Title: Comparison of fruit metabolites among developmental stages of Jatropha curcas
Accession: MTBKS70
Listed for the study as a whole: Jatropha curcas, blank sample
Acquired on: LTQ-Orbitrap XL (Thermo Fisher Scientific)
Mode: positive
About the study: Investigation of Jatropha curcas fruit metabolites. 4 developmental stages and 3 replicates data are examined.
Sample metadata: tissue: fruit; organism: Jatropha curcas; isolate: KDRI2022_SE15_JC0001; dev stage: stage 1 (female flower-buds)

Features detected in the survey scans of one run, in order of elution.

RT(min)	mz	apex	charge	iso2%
38.43	781.517	8.6e4	1	-
38.46	327.008	1.2e5	1	88
38.58	696.416	5.4e5	1	7
38.58	679.389	4.6e5	1	6
38.58	499.326	1.9e5	1	-
38.58	476.277	1.5e5	1	-
38.58	355.284	1.5e5	1	-
38.62	701.371	2.2e5	1	6
38.62	661.379	2.1e5	1	9
38.62	517.337	8.1e4	1	-
38.68	293.211	4.1e5	1	-
38.68	328.248	2.1e5	1	-
38.68	275.200	1.8e5	1	-
38.68	951.603	8.1e4	-	-
38.71	333.203	2.4e5	1	-
38.80	524.321	1.7e5	1	-
38.84	489.284	8.3e5	1	5
38.84	529.277	3.9e5	1	4
38.84	545.251	1.1e5	1	-
38.96	359.076	4.8e5	1	-
38.96	251.164	1.3e5	1	-
38.96	352.248	9.5e4	-	-
38.99	313.237	2.0e5	-	-
38.99	865.567	9.8e4	1	16
39.02	351.253	4.2e5	1	-
39.02	331.188	1.0e5	1	-
39.09	449.253	3.9e5	1	-
39.09	309.206	3.6e5	1	-
39.09	291.195	1.3e5	1	-
39.12	577.277	6.9e5	1	4
39.12	335.258	4.4e5	1	3
39.12	612.314	4.3e5	1	5
39.12	617.269	2.2e5	1	5
39.12	790.242	1.2e5	1	92
39.15	415.211	7.1e5	1	3
39.15	432.238	6.0e5	1	-
39.15	446.253	3.2e5	1	-
39.15	460.269	1.9e5	1	-
39.19	453.167	2.6e5	1	7
39.19	437.193	1.6e5	1	-
39.25	330.264	1.2e5	1	-
39.31	335.219	2.1e5	1	-
39.31	907.577	1.1e5	1	15
39.37	696.416	1.4e5	1	-
39.50	835.519	9.1e4	1	-
39.53	291.195	4.4e5	1	8
39.53	345.182	2.9e5	1	35
39.53	812.419	8.2e4	-	-
39.56	195.601	1.2e5	2	-
39.59	328.248	6.6e5	1	-
39.59	695.342	6.5e5	1	10
39.59	275.200	6.4e5	1	-
39.59	349.177	2.3e5	1	7
39.59	643.417	1.7e5	1	-
39.62	349.237	1.3e5	1	-
39.62	367.247	1.2e5	1	-
39.68	645.433	9.3e4	1	-
39.78	213.148	6.1e5	1	-
39.78	647.449	4.7e5	1	7
39.78	351.193	3.8e5	1	8
39.78	195.138	3.8e5	1	-
39.78	277.216	3.2e5	1	-
39.78	336.253	1.3e5	1	-
39.78	607.456	1.1e5	1	-
39.78	354.264	9.6e4	1	-
39.87	763.368	2.1e5	1	9
39.90	291.195	9.0e4	1	-
39.93	616.176	9.0e4	1	-
39.97	297.242	9.1e4	-	-
40.06	307.190	1.1e5	1	-
40.09	311.221	4.9e5	1	-
40.12	275.200	3.4e5	1	-
40.12	294.214	9.4e4	-	-
40.14	343.266	1.5e5	1	-
40.20	451.754	2.7e5	2	-
40.20	459.740	1.5e5	2	-
40.20	443.766	1.3e5	2	-
40.20	432.781	1.3e5	2	-
40.20	895.597	1.0e5	1	14
40.20	883.529	9.9e4	2	-
40.20	1242.189	8.7e4	2	-
40.23	902.511	4.4e5	1	9
40.26	349.237	1.4e5	1	-
40.26	330.336	9.3e4	1	-
40.32	213.148	2.8e5	1	-
40.32	672.416	2.1e5	1	-
40.32	655.390	2.0e5	1	9
40.32	295.226	1.7e5	1	-
40.32	330.264	1.6e5	1	-
40.32	195.138	1.5e5	1	-
40.32	637.379	8.2e4	1	-
40.35	288.253	2.5e5	1	-
40.35	504.308	2.3e5	1	-
40.35	335.219	1.6e5	1	-
40.41	235.185	9.1e4	1	-
40.44	447.250	3.3e5	1	-
40.44	464.277	1.0e5	1	-
40.53	955.578	1.5e5	1	11
40.56	500.274	1.3e5	1	-
40.56	1140.655	1.0e5	-	-
